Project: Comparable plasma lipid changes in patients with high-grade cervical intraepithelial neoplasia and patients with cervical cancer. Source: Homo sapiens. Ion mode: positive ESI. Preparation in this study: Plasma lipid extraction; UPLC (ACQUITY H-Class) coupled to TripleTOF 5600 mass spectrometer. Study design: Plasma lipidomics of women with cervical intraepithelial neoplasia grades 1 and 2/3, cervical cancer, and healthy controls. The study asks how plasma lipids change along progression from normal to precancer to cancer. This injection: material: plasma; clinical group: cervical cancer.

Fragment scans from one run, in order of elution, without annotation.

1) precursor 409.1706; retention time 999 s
x = 409.172; i = 67
x = 409.167; i = 100
x = 392.294; i = 17
x = 392.280; i = 11
x = 351.175; i = 17
x = 351.159; i = 11

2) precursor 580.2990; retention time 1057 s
x = 580.297; i = 95
x = 580.290; i = 77
x = 302.151; i = 38
x = 302.139; i = 91
x = 302.134; i = 52
x = 301.160; i = 19
x = 301.148; i = 52
x = 301.143; i = 100
x = 301.133; i = 66
x = 301.126; i = 34

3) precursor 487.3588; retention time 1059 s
x = 487.359; i = 100
x = 429.279; i = 32
x = 429.270; i = 32
x = 429.256; i = 32

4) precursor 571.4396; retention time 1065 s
x = 571.445; i = 100
x = 571.435; i = 82
x = 562.922; i = 20
x = 513.307; i = 14

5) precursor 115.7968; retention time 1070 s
x = 74.099; i = 100
x = 72.082; i = 5

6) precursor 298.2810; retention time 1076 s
x = 298.284; i = 61
x = 298.279; i = 100
x = 280.204; i = 5
x = 266.265; i = 17
x = 266.253; i = 22
x = 266.249; i = 17
x = 256.127; i = 11
x = 248.236; i = 11
x = 192.183; i = 11
x = 178.164; i = 17

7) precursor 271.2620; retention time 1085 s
x = 271.261; i = 100
x = 165.090; i = 5
x = 161.135; i = 5
x = 155.139; i = 5
x = 143.065; i = 5
x = 141.088; i = 5
x = 133.106; i = 5
x = 132.049; i = 5
x = 131.130; i = 5
x = 59.063; i = 5

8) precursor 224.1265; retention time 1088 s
x = 224.126; i = 100
x = 207.150; i = 20
x = 165.051; i = 13
x = 147.112; i = 7
x = 141.108; i = 7
x = 138.976; i = 7
x = 133.033; i = 7
x = 121.071; i = 7
x = 116.944; i = 7
x = 58.065; i = 7

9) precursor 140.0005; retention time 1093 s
x = 140.002; i = 21
x = 139.997; i = 14
x = 98.988; i = 15
x = 98.974; i = 100
x = 98.972; i = 82
x = 98.080; i = 7
x = 96.076; i = 3
x = 82.067; i = 3
x = 58.079; i = 7
x = 54.987; i = 7

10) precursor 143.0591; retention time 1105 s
x = 102.091; i = 61
x = 101.120; i = 39
x = 101.107; i = 100
x = 101.068; i = 39
x = 101.016; i = 39
x = 101.005; i = 61
x = 84.080; i = 61
x = 82.997; i = 39
x = 59.066; i = 39

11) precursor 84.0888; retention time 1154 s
x = 84.086; i = 100
x = 56.051; i = 10

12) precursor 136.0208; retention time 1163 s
x = 136.020; i = 100
x = 136.017; i = 55
x = 108.048; i = 5
x = 94.907; i = 5
x = 91.052; i = 5
x = 90.065; i = 5
x = 88.023; i = 5
x = 75.951; i = 5
x = 73.063; i = 5
x = 59.058; i = 5
